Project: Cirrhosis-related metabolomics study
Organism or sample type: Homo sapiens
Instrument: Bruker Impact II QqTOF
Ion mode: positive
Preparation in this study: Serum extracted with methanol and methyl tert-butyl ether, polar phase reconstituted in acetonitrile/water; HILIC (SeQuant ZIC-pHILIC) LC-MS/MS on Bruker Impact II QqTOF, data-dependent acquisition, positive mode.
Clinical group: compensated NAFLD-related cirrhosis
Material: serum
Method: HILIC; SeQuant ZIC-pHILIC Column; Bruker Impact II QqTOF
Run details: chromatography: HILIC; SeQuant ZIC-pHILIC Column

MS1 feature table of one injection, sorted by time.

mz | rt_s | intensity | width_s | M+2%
329.210 | 1733 | 4.8e2 | 18 | -
103.112 | 1734 | 6.4e2 | 20 | -
164.971 | 1734 | 1.2e3 | 14 | -
417.242 | 1734 | 6.0e2 | 12 | -
200.165 | 1735 | 7.2e2 | 10 | -
90.056 | 1735 | 5.0e2 | 9 | -
166.966 | 1737 | 5.3e2 | 8 | -
524.373 | 1738 | 6.8e2 | 40 | -
149.023 | 1738 | 6.1e2 | 7 | -
123.057 | 1739 | 4.6e2 | 5 | -
122.097 | 1740 | 5.5e2 | 5 | -
268.014 | 1740 | 4.7e2 | 11 | -
419.261 | 1741 | 3.9e2 | 4 | -
476.282 | 1742 | 5.3e2 | 5 | -
297.280 | 1743 | 5.7e2 | 10 | -
294.952 | 1743 | 8.5e2 | 116 | -
313.144 | 1743 | 7.7e2 | 60 | -
255.232 | 1743 | 4.2e2 | 5 | -
433.237 | 1745 | 7.5e2 | 10 | -
459.247 | 1745 | 5.7e2 | 5 | -
419.256 | 1745 | 4.7e2 | 4 | -
86.097 | 1746 | 6.5e2 | 13 | -
115.112 | 1746 | 5.3e2 | 4 | -
497.345 | 1746 | 4.7e2 | 6 | -
229.200 | 1746 | 4.4e2 | 8 | -
269.247 | 1747 | 6.6e2 | 11 | -
345.207 | 1747 | 3.9e2 | 6 | -
265.003 | 1747 | 8.8e2 | 14 | -
417.241 | 1747 | 7.2e2 | 24 | -
435.252 | 1748 | 1.4e3 | 58 | -
72.081 | 1748 | 5.7e2 | 12 | -
107.967 | 1748 | 4.7e2 | 4 | -
454.294 | 1749 | 7.9e2 | 18 | -
122.082 | 1749 | 6.9e2 | 35 | -
125.071 | 1752 | 7.7e2 | 16 | -
86.097 | 1753 | 6.3e2 | 5 | -
325.310 | 1753 | 6.3e2 | 9 | -
433.240 | 1753 | 6.1e2 | 6 | -
476.277 | 1754 | 7.4e2 | 27 | -
212.096 | 1754 | 5.3e2 | 6 | -
522.951 | 1755 | 8.2e2 | 37 | -
151.096 | 1755 | 6.2e2 | 4 | -
123.056 | 1755 | 4.4e2 | 5 | -
297.279 | 1756 | 8.6e2 | 8 | -
403.093 | 1756 | 4.4e2 | 9 | -
269.210 | 1757 | 4.1e2 | 4 | -
452.278 | 1758 | 1.2e3 | 25 | -
433.240 | 1758 | 9.4e2 | 26 | -
90.055 | 1758 | 6.3e2 | 12 | -
122.097 | 1759 | 7.2e2 | 14 | -
272.970 | 1759 | 2.3e3 | 110 | -
524.372 | 1759 | 7.1e2 | 25 | -
255.233 | 1760 | 6.8e2 | 4 | -
416.220 | 1760 | 4.9e2 | 5 | -
205.085 | 1760 | 4.7e2 | 9 | -
411.252 | 1761 | 1.1e3 | 25 | -
241.001 | 1763 | 8.8e2 | 5 | -
522.954 | 1765 | 8.7e2 | 5 | -
103.112 | 1765 | 8.6e2 | 66 | -
104.071 | 1765 | 5.0e2 | 14 | -
136.062 | 1765 | 5.0e2 | 7 | -
393.241 | 1766 | 1.0e3 | 31 | -
79.076 | 1766 | 1.0e3 | 20 | -
497.344 | 1766 | 4.7e2 | 7 | -
269.211 | 1767 | 5.5e2 | 6 | -
151.097 | 1767 | 5.3e2 | 4 | -
329.213 | 1767 | 4.6e2 | 6 | -
419.259 | 1767 | 4.2e2 | 4 | -
329.208 | 1768 | 4.5e2 | 5 | -
311.295 | 1768 | 8.0e2 | 22 | -
297.280 | 1770 | 1.0e3 | 15 | -
416.216 | 1771 | 5.9e2 | 6 | -
269.248 | 1771 | 7.5e2 | 8 | -
663.455 | 1771 | 6.8e2 | 34 | -
205.087 | 1773 | 5.5e2 | 4 | -
331.285 | 1773 | 4.0e2 | 3 | -
229.199 | 1775 | 5.9e2 | 12 | -
107.968 | 1775 | 4.9e2 | 5 | -
437.268 | 1776 | 6.7e2 | 19 | -
90.055 | 1776 | 6.2e2 | 12 | -
91.055 | 1776 | 3.4e2 | 2 | -
72.081 | 1777 | 7.0e2 | 10 | -
102.129 | 1777 | 4.2e2 | 4 | -
325.312 | 1777 | 7.4e2 | 29 | -
255.232 | 1777 | 5.8e2 | 10 | -
420.331 | 1778 | 4.5e2 | 8 | -
524.370 | 1779 | 7.0e2 | 19 | -
435.249 | 1780 | 7.5e2 | 5 | -
200.164 | 1780 | 6.1e2 | 8 | -
283.226 | 1782 | 4.0e2 | 5 | -
121.123 | 1782 | 1.1e3 | 12 | -
211.169 | 1782 | 7.3e2 | 5 | -
205.086 | 1782 | 5.9e2 | 6 | -
417.243 | 1782 | 4.6e2 | 8 | -
411.251 | 1783 | 8.2e2 | 45 | -
297.244 | 1784 | 5.4e2 | 17 | -
117.102 | 1784 | 4.7e2 | 8 | -
147.113 | 1785 | 5.3e2 | 6 | -
123.056 | 1785 | 4.3e2 | 6 | -
522.952 | 1787 | 7.4e2 | 33 | -
663.454 | 1787 | 7.2e2 | 20 | -
457.234 | 1788 | 4.1e2 | 7 | -
145.134 | 1789 | 3.5e2 | 6 | -
428.277 | 1790 | 8.5e2 | 26 | -
111.056 | 1790 | 5.5e2 | 20 | -
89.060 | 1791 | 8.4e2 | 13 | -
283.228 | 1791 | 5.8e2 | 3 | -
345.207 | 1791 | 5.2e2 | 5 | -
107.967 | 1792 | 5.4e2 | 7 | -
227.201 | 1792 | 3.9e2 | 4 | -
229.199 | 1793 | 4.8e2 | 6 | -
123.055 | 1793 | 5.6e2 | 7 | -
496.342 | 1796 | 1.7e3 | 114 | -
91.055 | 1796 | 6.1e2 | 18 | -
255.196 | 1796 | 5.7e2 | 10 | -
329.212 | 1796 | 6.3e2 | 23 | -
119.088 | 1798 | 4.1e2 | 8 | -
313.144 | 1798 | 1.1e3 | 42 | -
416.215 | 1798 | 8.2e2 | 11 | -
454.293 | 1798 | 7.5e2 | 9 | -
524.373 | 1798 | 8.0e2 | 31 | -
663.458 | 1798 | 7.8e2 | 18 | -
433.242 | 1798 | 7.6e2 | 17 | -
359.318 | 1798 | 4.2e2 | 3 | -
459.253 | 1800 | 6.5e2 | 18 | -
172.134 | 1800 | 5.2e2 | 6 | -
227.165 | 1802 | 4.7e2 | 6 | -
200.165 | 1803 | 5.2e2 | 11 | -
89.060 | 1803 | 4.8e2 | 6 | -
435.252 | 1803 | 7.3e2 | 23 | -
123.056 | 1803 | 5.5e2 | 11 | -
452.276 | 1804 | 5.0e2 | 5 | -
437.269 | 1804 | 4.9e2 | 6 | -
171.102 | 1804 | 6.0e2 | 10 | -
145.134 | 1804 | 6.0e2 | 6 | -
339.326 | 1805 | 6.1e2 | 20 | -
136.062 | 1805 | 5.3e2 | 6 | -
227.202 | 1805 | 5.2e2 | 7 | -
345.208 | 1805 | 4.7e2 | 7 | -
391.286 | 1805 | 4.4e2 | 8 | -
107.967 | 1805 | 4.3e2 | 4 | -
255.196 | 1806 | 6.8e2 | 6 | -
314.271 | 1806 | 4.2e2 | 7 | -
199.169 | 1807 | 6.1e2 | 21 | -
419.314 | 1807 | 4.1e2 | 4 | -
91.055 | 1808 | 7.6e2 | 9 | -
416.213 | 1808 | 5.1e2 | 5 | -
628.377 | 1808 | 5.4e2 | 19 | -
420.333 | 1809 | 6.7e2 | 26 | -
522.952 | 1811 | 7.9e2 | 20 | -
452.278 | 1811 | 6.2e2 | 22 | -
213.148 | 1811 | 5.0e2 | 6 | -
191.164 | 1812 | 1.8e3 | 113 | -
315.232 | 1812 | 9.7e2 | 7 | -
428.279 | 1813 | 8.8e2 | 35 | -
211.170 | 1813 | 8.0e2 | 25 | -
522.952 | 1814 | 7.9e2 | 20 | -
229.199 | 1814 | 7.8e2 | 7 | -
393.245 | 1814 | 6.0e2 | 13 | -
185.154 | 1814 | 5.7e2 | 16 | -
227.165 | 1814 | 5.6e2 | 5 | -
497.342 | 1814 | 5.2e2 | 5 | -
388.254 | 1814 | 5.0e2 | 9 | -
300.255 | 1814 | 4.3e2 | 4 | -
102.129 | 1814 | 4.2e2 | 3 | -
314.271 | 1816 | 5.9e2 | 7 | -
172.135 | 1816 | 5.2e2 | 8 | -
89.060 | 1816 | 4.7e2 | 8 | -
171.102 | 1816 | 6.1e2 | 16 | -
244.191 | 1816 | 5.3e2 | 17 | -
163.075 | 1816 | 4.9e2 | 8 | -
459.252 | 1816 | 4.4e2 | 10 | -
213.186 | 1818 | 6.5e2 | 6 | -
435.255 | 1818 | 6.4e2 | 11 | -
91.055 | 1818 | 6.0e2 | 14 | -
104.071 | 1818 | 7.6e2 | 41 | -
283.229 | 1818 | 5.9e2 | 9 | -
200.166 | 1818 | 4.6e2 | 12 | -
283.227 | 1819 | 6.8e2 | 7 | -
391.286 | 1819 | 4.8e2 | 11 | -
331.287 | 1819 | 4.4e2 | 4 | -
325.272 | 1820 | 4.5e2 | 11 | -
524.375 | 1822 | 8.9e2 | 21 | -
282.101 | 1822 | 6.1e2 | 17 | -
286.237 | 1822 | 5.9e2 | 8 | -
251.186 | 1822 | 5.8e2 | 12 | -
146.081 | 1822 | 5.3e2 | 9 | -
311.258 | 1823 | 6.6e2 | 6 | -
497.347 | 1824 | 6.5e2 | 7 | -
345.206 | 1824 | 6.3e2 | 6 | -
147.113 | 1825 | 6.5e2 | 24 | -
227.201 | 1826 | 6.8e2 | 16 | -
115.072 | 1826 | 5.5e2 | 8 | -
272.223 | 1826 | 5.2e2 | 23 | -
185.153 | 1827 | 5.4e2 | 15 | -
281.249 | 1827 | 4.9e2 | 11 | -
128.071 | 1827 | 4.8e2 | 11 | -
135.102 | 1828 | 9.9e2 | 27 | -
311.258 | 1828 | 6.9e2 | 8 | -
628.378 | 1828 | 4.8e2 | 9 | -
163.132 | 1830 | 5.9e2 | 18 | -
172.133 | 1830 | 5.3e2 | 9 | -
89.061 | 1830 | 4.8e2 | 6 | -
199.096 | 1830 | 4.4e2 | 18 | -
130.086 | 1830 | 4.9e2 | 6 | -
269.248 | 1831 | 1.3e3 | 111 | -
329.213 | 1831 | 6.3e2 | 21 | -
433.237 | 1831 | 6.2e2 | 6 | -
251.989 | 1831 | 5.0e2 | 12 | -
286.239 | 1832 | 5.1e2 | 5 | -
723.939 | 1832 | 4.6e2 | 11 | -
522.950 | 1833 | 7.5e2 | 13 | -
391.283 | 1833 | 4.4e2 | 8 | -
212.095 | 1833 | 1.1e3 | 38 | -
368.067 | 1833 | 4.3e2 | 14 | -
435.250 | 1835 | 5.3e2 | 11 | -
144.983 | 1835 | 5.1e2 | 46 | -
664.462 | 1835 | 4.8e2 | 6 | -
213.148 | 1836 | 6.5e2 | 61 | -
255.234 | 1837 | 8.1e2 | 6 | -
696.928 | 1837 | 6.1e2 | 20 | -
102.129 | 1837 | 5.3e2 | 8 | -
145.135 | 1837 | 6.5e2 | 23 | -
229.199 | 1837 | 6.3e2 | 21 | -
146.081 | 1837 | 5.1e2 | 11 | -
200.165 | 1837 | 3.4e2 | 4 | -
359.315 | 1839 | 7.3e2 | 16 | -
101.060 | 1839 | 6.0e2 | 6 | -
115.087 | 1840 | 4.8e2 | 9 | -
227.166 | 1841 | 6.5e2 | 8 | -
325.274 | 1841 | 5.5e2 | 12 | -
216.124 | 1841 | 4.9e2 | 7 | -
152.082 | 1841 | 4.1e2 | 8 | -
331.285 | 1842 | 9.6e2 | 4 | -
227.201 | 1842 | 6.1e2 | 20 | -
128.071 | 1842 | 5.7e2 | 7 | -
155.106 | 1842 | 4.3e2 | 7 | -
239.147 | 1842 | 4.3e2 | 6 | -
340.037 | 1842 | 4.0e2 | 10 | -
268.014 | 1843 | 8.6e2 | 65 | -
314.268 | 1843 | 4.5e2 | 8 | -
199.097 | 1843 | 4.2e2 | 5 | -
267.232 | 1844 | 4.5e2 | 8 | -
283.228 | 1845 | 8.1e2 | 20 | -
433.242 | 1845 | 5.6e2 | 32 | -
391.286 | 1845 | 5.6e2 | 9 | -
185.117 | 1845 | 4.7e2 | 11 | -
300.252 | 1845 | 4.3e2 | 6 | -
115.112 | 1847 | 9.9e2 | 64 | -
251.186 | 1847 | 5.6e2 | 8 | -
435.254 | 1848 | 6.3e2 | 13 | -
345.205 | 1848 | 5.8e2 | 6 | -
388.254 | 1848 | 7.5e2 | 9 | -
210.087 | 1850 | 5.9e2 | 42 | -
241.003 | 1850 | 1.7e3 | 196 | -
339.326 | 1850 | 7.0e2 | 38 | -
311.202 | 1851 | 7.8e2 | 15 | -
213.184 | 1851 | 5.6e2 | 23 | -
411.251 | 1851 | 5.3e2 | 20 | -
328.322 | 1851 | 3.7e2 | 7 | -
696.922 | 1852 | 6.6e2 | 20 | -
286.240 | 1852 | 5.7e2 | 8 | -
432.283 | 1852 | 5.0e2 | 15 | -
696.930 | 1854 | 6.5e2 | 34 | -
185.154 | 1854 | 5.3e2 | 9 | -
251.990 | 1854 | 4.8e2 | 30 | -
391.288 | 1854 | 5.5e2 | 11 | -
419.316 | 1855 | 7.6e2 | 12 | -
200.165 | 1855 | 6.6e2 | 12 | -
312.297 | 1856 | 4.0e2 | 9 | -
146.082 | 1857 | 7.7e2 | 15 | -
345.206 | 1857 | 5.4e2 | 10 | -
145.134 | 1859 | 7.7e2 | 20 | -
73.065 | 1859 | 7.4e2 | 20 | -
172.134 | 1859 | 6.1e2 | 35 | -
255.196 | 1859 | 8.3e2 | 18 | -
420.334 | 1859 | 6.0e2 | 40 | -
137.070 | 1859 | 5.2e2 | 11 | -
216.124 | 1859 | 4.7e2 | 10 | -
113.060 | 1861 | 6.8e2 | 43 | -
364.048 | 1861 | 4.6e2 | 7 | -
433.239 | 1861 | 9.3e2 | 8 | -
241.180 | 1863 | 7.9e2 | 15 | -
244.191 | 1863 | 6.8e2 | 13 | -
286.240 | 1863 | 6.5e2 | 8 | -
124.087 | 1863 | 4.4e2 | 8 | -
403.094 | 1863 | 1.2e3 | 109 | -
388.253 | 1863 | 6.5e2 | 14 | -
239.150 | 1863 | 5.1e2 | 18 | -
115.072 | 1864 | 6.2e2 | 14 | -
253.215 | 1864 | 5.8e2 | 8 | -
119.087 | 1864 | 5.2e2 | 11 | -
561.313 | 1864 | 4.3e2 | 7 | -
199.133 | 1865 | 5.9e2 | 8 | -
145.134 | 1866 | 7.7e2 | 20 | -
435.250 | 1866 | 6.7e2 | 10 | -
723.939 | 1866 | 6.2e2 | 5 | -
91.055 | 1868 | 8.5e2 | 63 | -
227.201 | 1868 | 5.8e2 | 14 | -
163.076 | 1868 | 5.5e2 | 9 | -
524.376 | 1868 | 4.5e2 | 7 | -
128.083 | 1868 | 5.5e2 | 13 | -
286.237 | 1868 | 4.9e2 | 5 | -
325.272 | 1868 | 4.3e2 | 9 | -
155.106 | 1869 | 6.2e2 | 16 | -
393.241 | 1869 | 5.9e2 | 47 | -
664.460 | 1869 | 5.1e2 | 12 | -
284.267 | 1869 | 4.6e2 | 5 | -
128.026 | 1869 | 6.4e2 | 12 | -
432.282 | 1869 | 5.2e2 | 17 | -
117.092 | 1869 | 4.4e2 | 9 | -
185.117 | 1870 | 5.3e2 | 11 | -
298.283 | 1870 | 4.6e2 | 12 | -
200.164 | 1870 | 4.1e2 | 6 | -
311.259 | 1872 | 7.1e2 | 117 | -
146.081 | 1872 | 6.6e2 | 44 | -
300.255 | 1872 | 6.4e2 | 18 | -
281.248 | 1872 | 6.2e2 | 5 | -
181.122 | 1872 | 4.2e2 | 6 | -
147.113 | 1873 | 6.3e2 | 19 | -
229.200 | 1873 | 5.3e2 | 31 | -
391.288 | 1873 | 4.4e2 | 4 | -
269.214 | 1875 | 1.0e3 | 7 | -
211.170 | 1875 | 6.8e2 | 36 | -
251.989 | 1875 | 5.6e2 | 9 | -
115.072 | 1875 | 5.3e2 | 4 | -
239.202 | 1875 | 4.2e2 | 5 | -
185.153 | 1875 | 6.8e2 | 18 | -
272.969 | 1875 | 6.3e2 | 10 | -
325.276 | 1875 | 4.8e2 | 7 | -
144.981 | 1875 | 4.6e2 | 8 | -
150.092 | 1876 | 1.5e3 | 51 | -
368.069 | 1876 | 5.6e2 | 15 | -
155.107 | 1877 | 4.0e2 | 5 | -
246.207 | 1878 | 1.2e3 | 58 | -
329.211 | 1878 | 7.5e2 | 31 | -
376.344 | 1878 | 5.7e2 | 13 | -
267.232 | 1878 | 4.9e2 | 8 | -
145.134 | 1879 | 7.2e2 | 11 | -
251.186 | 1879 | 6.6e2 | 33 | -
420.335 | 1879 | 5.9e2 | 10 | -
300.253 | 1879 | 5.6e2 | 8 | -
115.087 | 1879 | 5.1e2 | 21 | -
331.228 | 1879 | 4.8e2 | 5 | -
393.243 | 1880 | 8.0e2 | 34 | -
119.086 | 1880 | 5.0e2 | 9 | -
167.108 | 1880 | 4.9e2 | 8 | -
297.243 | 1881 | 1.5e3 | 14 | -
128.082 | 1881 | 8.4e2 | 14 | -
628.377 | 1881 | 7.3e2 | 34 | -
664.459 | 1881 | 5.6e2 | 24 | -
109.102 | 1881 | 5.5e2 | 16 | -
216.123 | 1881 | 4.9e2 | 11 | -
475.140 | 1881 | 3.7e2 | 11 | -
244.190 | 1883 | 6.7e2 | 10 | -
89.060 | 1883 | 6.0e2 | 59 | -
117.092 | 1883 | 5.5e2 | 11 | -
102.129 | 1884 | 7.1e2 | 46 | -
227.200 | 1884 | 6.9e2 | 17 | -
130.066 | 1884 | 5.9e2 | 13 | -
241.217 | 1885 | 9.0e2 | 150 | -
359.316 | 1885 | 1.0e3 | 40 | -
281.247 | 1885 | 6.5e2 | 17 | -
682.488 | 1885 | 5.3e2 | 12 | -
312.300 | 1888 | 7.0e2 | 21 | -
144.983 | 1888 | 5.9e2 | 8 | -
101.061 | 1888 | 5.5e2 | 16 | -
128.027 | 1888 | 5.7e2 | 22 | -
155.107 | 1888 | 4.7e2 | 17 | -
200.164 | 1890 | 5.1e2 | 13 | -
286.237 | 1890 | 7.2e2 | 15 | -
345.210 | 1890 | 6.4e2 | 7 | -
723.940 | 1890 | 6.3e2 | 26 | -
172.133 | 1890 | 6.1e2 | 36 | -
216.124 | 1892 | 5.5e2 | 5 | -
300.252 | 1892 | 4.7e2 | 10 | -
124.041 | 1892 | 4.1e2 | 9 | -
282.099 | 1892 | 8.0e2 | 14 | -
159.066 | 1893 | 6.5e2 | 10 | -
298.281 | 1893 | 6.2e2 | 15 | -
251.186 | 1893 | 5.7e2 | 6 | -
391.287 | 1895 | 5.9e2 | 24 | -
328.286 | 1895 | 5.8e2 | 13 | -
213.150 | 1895 | 5.0e2 | 5 | -
340.037 | 1895 | 5.7e2 | 16 | -
244.191 | 1897 | 6.1e2 | 29 | -
126.055 | 1897 | 5.2e2 | 15 | -
681.485 | 1898 | 1.5e3 | 97 | -
128.072 | 1898 | 8.3e2 | 43 | -
347.199 | 1898 | 6.3e2 | 10 | -
452.279 | 1898 | 6.2e2 | 76 | -
496.348 | 1898 | 4.9e2 | 10 | -
696.929 | 1899 | 7.1e2 | 25 | -
171.102 | 1899 | 6.7e2 | 89 | -
561.312 | 1899 | 4.0e2 | 15 | -
311.202 | 1900 | 9.4e2 | 19 | -
314.270 | 1900 | 8.7e2 | 38 | -
313.276 | 1900 | 7.4e2 | 21 | -
145.134 | 1900 | 5.8e2 | 21 | -
432.282 | 1900 | 5.7e2 | 12 | -
